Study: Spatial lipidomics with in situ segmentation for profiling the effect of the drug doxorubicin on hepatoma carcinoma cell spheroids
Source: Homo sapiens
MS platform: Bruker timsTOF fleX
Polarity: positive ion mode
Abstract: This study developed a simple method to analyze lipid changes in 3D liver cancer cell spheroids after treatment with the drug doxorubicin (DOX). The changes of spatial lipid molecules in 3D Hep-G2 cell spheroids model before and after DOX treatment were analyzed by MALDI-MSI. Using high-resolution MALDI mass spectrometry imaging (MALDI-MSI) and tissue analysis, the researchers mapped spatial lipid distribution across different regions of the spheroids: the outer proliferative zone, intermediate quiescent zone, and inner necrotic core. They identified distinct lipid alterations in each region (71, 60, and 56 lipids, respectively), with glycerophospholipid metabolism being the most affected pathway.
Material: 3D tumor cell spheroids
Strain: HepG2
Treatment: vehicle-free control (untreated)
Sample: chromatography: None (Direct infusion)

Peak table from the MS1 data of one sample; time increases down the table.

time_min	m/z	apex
1.56	380.821	4.7e3
1.56	384.812	4.0e3
1.56	267.919	3.5e3
1.57	250.916	6.2e3
1.58	250.916	5.9e3
1.58	570.919	9.7e3
1.58	357.973	9.6e3
1.58	587.922	5.8e3
1.58	375.984	5.7e3
1.58	359.973	4.9e3
1.58	497.982	3.7e3
1.58	247.085	3.5e3
1.60	570.919	1.1e4
1.60	357.973	7.7e3
1.60	587.921	6.0e3
1.60	497.982	3.9e3
1.61	273.036	1.1e4
1.61	344.965	8.2e3
1.63	433.234	8.4e3
1.63	357.973	8.4e3
1.63	570.919	5.9e3
1.63	375.984	5.2e3
1.63	247.085	4.0e3
1.63	359.973	3.8e3
1.63	497.983	3.6e3
1.63	587.923	3.6e3
1.64	433.234	1.3e4
1.64	274.271	4.3e3
1.65	247.085	5.6e3
1.65	250.916	4.2e3
1.65	357.973	1.3e4
1.65	570.919	1.2e4
1.65	375.984	7.4e3
1.65	587.922	6.4e3
1.65	569.912	3.8e3
1.65	290.100	3.6e3
1.66	274.271	4.7e3
1.66	245.041	3.9e3
1.66	495.708	1.5e4
1.66	360.702	8.0e3
1.66	246.806	6.5e3
1.66	250.916	5.2e3
1.66	357.973	1.4e4
1.66	375.984	8.2e3
1.66	247.085	6.4e3
1.66	497.982	5.6e3
1.66	379.978	4.0e3
1.66	719.940	3.6e3
1.66	570.919	1.1e4
1.66	587.922	7.3e3
1.66	723.935	4.0e3
1.67	247.085	5.8e3
1.67	274.040	5.0e3
1.67	250.916	4.2e3
1.68	360.702	8.5e3
1.68	246.806	7.9e3
1.68	364.811	6.7e3
1.68	381.813	1.9e4
1.68	495.708	1.5e4
1.68	610.611	6.8e3
1.68	494.716	5.5e3
1.68	357.973	1.3e4
1.68	570.919	8.4e3
1.68	375.984	6.7e3
1.68	247.085	5.8e3
1.68	587.922	5.2e3
1.68	719.940	3.8e3
1.68	723.935	3.6e3
1.69	245.041	4.8e3
1.69	274.271	4.3e3
1.69	357.974	1.0e4
1.69	247.085	6.9e3
1.69	375.984	5.5e3
1.69	359.972	4.4e3
1.69	433.234	8.4e3
1.69	250.916	4.6e3
1.71	357.973	7.1e3
1.71	570.918	5.5e3
1.71	375.984	4.1e3
1.71	497.983	3.8e3
1.73	344.965	1.6e4
1.73	433.234	6.0e3
1.73	357.973	5.9e3
1.77	357.973	9.4e3
1.77	375.983	5.7e3
1.77	247.085	4.6e3
1.78	247.085	5.3e3
1.78	250.916	4.2e3
1.78	203.059	3.8e3
1.79	433.234	1.7e4
1.79	274.271	7.1e3
1.79	421.234	4.2e3
1.80	357.973	1.0e4
1.80	375.984	5.6e3
1.80	570.919	8.4e3
1.80	587.922	4.8e3
1.80	497.982	4.2e3
1.81	433.234	6.7e3
1.81	375.984	4.3e3
1.81	359.973	4.2e3
1.81	363.976	4.1e3
1.82	570.919	8.9e3
1.82	587.921	5.2e3
1.82	357.973	7.9e3
1.83	357.973	7.5e3
1.83	570.919	6.0e3
1.83	250.916	4.0e3
1.83	375.984	3.8e3
1.83	433.234	4.5e3
1.85	357.973	7.0e3
1.85	274.271	5.3e3
1.85	375.984	4.5e3
1.86	274.271	3.6e3
1.86	357.973	7.6e3
1.86	375.984	4.8e3
1.86	359.973	3.5e3
1.87	273.036	1.9e4
1.87	357.973	6.9e3
1.87	274.271	4.9e3
1.87	359.973	3.5e3
1.88	344.965	1.9e4
1.88	274.271	4.3e3
1.89	344.965	1.6e4
1.89	433.234	1.3e4
1.89	357.973	7.7e3
1.89	247.085	6.5e3
1.89	375.983	4.8e3
1.89	203.059	4.8e3
1.89	245.041	3.9e3
1.90	362.974	1.7e4
1.91	344.965	1.5e4
1.91	357.973	5.9e3
1.91	433.234	4.3e3
1.91	375.984	3.6e3
1.91	570.919	4.1e3
1.92	365.013	3.6e3
1.93	357.973	1.6e4
1.93	570.919	1.1e4
1.93	375.984	8.7e3
1.93	512.498	8.1e3
1.93	587.922	6.7e3
1.93	274.271	5.6e3
1.93	719.940	5.2e3
1.93	383.949	5.2e3
1.93	540.529	5.1e3
1.93	497.982	5.0e3
1.93	379.978	3.6e3
1.93	203.059	3.5e3
1.93	433.234	9.3e3
1.95	344.965	1.4e4
1.95	512.498	7.3e3
1.95	274.270	6.4e3
1.95	357.973	5.8e3
1.95	540.528	5.5e3
1.96	344.965	1.3e4
1.96	357.974	6.7e3
1.96	273.036	1.3e4
1.96	274.271	3.8e3
1.96	375.984	3.5e3
1.98	365.014	3.9e3
1.98	433.234	8.2e3
1.99	570.919	7.0e3
1.99	247.085	3.8e3
1.99	433.234	8.6e3
2.00	497.982	3.8e3
2.00	365.013	1.4e4
2.00	347.003	8.9e3
2.00	192.978	5.2e3
2.00	210.988	4.8e3
2.00	386.995	4.7e3
2.01	274.271	4.6e3
2.01	386.812	4.0e3
2.01	245.041	3.8e3
2.01	250.916	3.6e3
2.02	210.988	1.5e4
2.02	386.995	1.4e4
2.02	192.978	1.4e4
2.02	368.985	8.2e3
2.02	406.939	8.1e3
2.02	321.024	8.0e3
2.02	228.999	6.7e3
2.02	384.957	6.6e3
2.02	544.992	5.3e3
2.02	373.968	5.2e3
2.02	303.014	4.9e3
2.02	328.993	4.2e3
2.02	317.978	3.9e3
2.02	570.919	1.2e4
2.02	364.006	8.2e3
2.02	345.996	8.0e3
2.02	587.922	6.5e3
2.02	501.028	6.1e3
2.02	383.024	5.2e3
2.02	383.950	3.5e3
2.02	357.973	9.2e3
2.02	723.935	3.7e3
2.02	433.234	6.8e3
2.02	247.085	5.0e3
2.02	203.059	3.7e3
2.04	570.919	1.4e4
2.04	587.921	8.3e3
2.04	274.271	6.7e3
2.04	497.982	5.8e3
2.04	365.014	4.3e3
2.04	569.912	4.2e3
2.04	777.854	3.5e3
2.04	357.973	1.3e4
2.04	375.984	7.9e3
2.04	379.978	3.9e3
2.04	719.940	3.9e3
2.04	247.085	4.4e3
2.04	723.935	4.3e3
2.05	357.973	1.3e4
2.05	587.922	1.0e4
2.05	375.984	7.5e3
2.05	497.982	5.9e3
2.05	247.085	5.1e3
2.05	381.813	1.1e4
2.05	382.821	1.7e4
2.05	347.003	2.0e4
2.05	501.028	9.8e3
2.05	192.978	9.2e3
2.05	210.988	9.2e3
2.05	364.006	9.0e3
2.05	386.995	8.9e3
2.05	345.995	8.1e3
2.05	321.024	6.5e3
2.05	383.024	6.4e3
2.05	198.995	5.9e3
2.05	373.968	5.5e3
2.05	368.985	4.8e3
2.05	228.999	4.7e3
2.05	303.014	3.8e3
2.05	544.992	3.7e3
2.05	384.956	3.7e3
2.07	381.813	1.9e4
2.07	495.708	1.4e4
2.07	360.702	7.2e3
2.07	364.811	5.3e3
2.07	610.611	4.5e3
2.07	570.919	1.2e4
2.07	587.922	7.3e3
2.07	723.935	4.1e3
2.07	777.854	4.0e3
2.07	246.806	6.2e3
2.07	494.716	5.6e3
2.07	250.916	3.6e3
2.07	274.270	8.5e3
2.07	433.234	4.9e3
2.08	365.013	8.7e3
2.08	347.003	5.3e3
2.09	381.813	1.9e4
2.09	495.708	1.5e4
2.09	360.701	6.3e3
2.09	246.806	5.7e3
2.09	494.716	5.7e3
2.09	364.811	5.2e3
2.09	433.234	5.2e3
2.09	610.610	5.2e3
2.09	357.973	7.8e3
2.09	375.984	4.6e3
2.10	610.611	7.1e3
2.10	250.916	5.7e3
2.10	267.919	4.6e3
2.10	380.821	4.5e3
2.10	386.812	4.5e3
2.10	452.727	3.7e3
2.10	384.812	3.7e3
2.10	344.965	2.0e4
2.10	433.234	8.6e3
2.10	357.973	5.1e3
2.10	512.498	4.9e3
2.10	540.529	4.4e3
2.10	245.041	4.0e3
2.10	274.270	4.0e3
2.12	273.036	1.9e4
2.12	570.919	9.3e3
2.12	357.974	7.6e3
2.12	587.922	5.9e3
2.12	274.271	5.0e3
2.12	433.234	3.8e3
2.12	375.984	3.7e3
2.12	497.982	3.5e3
2.14	361.968	1.4e4
2.14	344.965	4.4e3
2.15	344.965	1.6e4
2.16	357.973	8.1e3
2.16	375.984	5.1e3
2.16	570.919	4.4e3
2.16	247.085	3.6e3
2.16	274.271	3.6e3
2.17	433.234	1.1e4
2.17	381.813	1.3e4
2.17	495.708	7.2e3
2.17	250.916	3.9e3
2.17	357.973	8.4e3
2.17	274.271	4.1e3
2.18	512.499	3.6e3
2.19	203.059	3.5e3
2.19	247.085	5.1e3
2.19	570.919	1.3e4
2.19	357.973	1.1e4
2.19	587.921	7.8e3
2.19	375.984	7.3e3
2.19	497.982	4.9e3
2.19	274.271	4.7e3
2.19	723.935	4.6e3
2.19	719.940	4.0e3
2.19	569.912	3.5e3
2.19	777.854	3.5e3
2.20	723.935	6.1e3
2.20	433.234	5.1e3
2.20	719.941	4.1e3
2.20	495.708	1.6e4
2.20	570.919	1.4e4
2.20	360.702	1.3e4
2.20	357.973	1.3e4
2.20	246.806	9.0e3
2.20	587.922	8.7e3
2.20	364.811	7.3e3
2.20	375.984	5.8e3
2.20	245.799	5.6e3
2.20	494.716	5.4e3
2.20	497.983	5.1e3
2.20	250.916	4.9e3
2.20	247.085	4.9e3
2.20	777.854	4.7e3
2.20	610.610	4.3e3
2.20	569.912	4.1e3
2.20	380.821	3.5e3
2.21	722.929	4.4e3
2.22	570.919	1.2e4
2.22	587.922	7.2e3
2.22	365.013	6.6e3
2.22	365.101	3.7e3
2.22	347.003	3.6e3
2.22	375.984	9.0e3
2.22	497.982	7.2e3
2.22	360.961	4.6e3
2.22	719.941	4.3e3
2.23	381.813	9.3e3
2.23	247.085	5.7e3
2.23	723.935	5.5e3
2.23	722.929	3.8e3
2.23	357.973	1.6e4
2.23	570.919	1.6e4
2.23	587.922	9.0e3
2.23	375.984	8.7e3
2.23	497.983	7.5e3
2.23	379.978	4.8e3
2.23	719.940	4.8e3
2.23	360.960	4.3e3
2.23	569.912	4.0e3
2.23	360.979	3.7e3
2.23	777.854	3.6e3
2.23	365.014	3.8e3
2.24	433.234	7.6e3
2.24	274.271	4.1e3
2.25	365.101	3.5e3
2.26	273.036	1.5e4
2.26	357.974	8.1e3
2.26	375.984	4.8e3
2.26	570.919	4.7e3
2.28	344.965	1.2e4
2.28	273.036	9.3e3
2.28	357.973	5.9e3
2.28	375.984	3.8e3
2.30	433.234	4.9e3
2.30	357.973	5.8e3
2.30	274.271	5.3e3
2.30	570.918	3.6e3
2.30	359.972	3.6e3
2.30	375.984	3.5e3
2.31	433.234	1.2e4
2.31	250.916	3.6e3
2.32	344.965	1.4e4
2.32	512.498	3.5e3
2.34	247.085	4.2e3
2.34	245.041	5.4e3
2.34	274.271	4.8e3
2.35	360.701	9.3e3
2.35	246.806	9.2e3
2.35	364.811	9.1e3
2.35	610.611	8.7e3
2.35	494.716	7.2e3
2.35	337.824	4.2e3
2.35	386.812	4.1e3
2.35	380.821	3.8e3
2.35	433.234	1.4e4
2.36	246.807	6.2e3
2.36	364.811	6.0e3
2.36	360.701	5.8e3
2.36	386.812	4.0e3
2.36	250.916	3.8e3
2.36	383.949	4.0e3
2.36	247.085	4.5e3
2.37	433.234	1.3e4
2.37	368.421	3.9e3
2.37	250.916	4.7e3
2.38	723.935	4.2e3
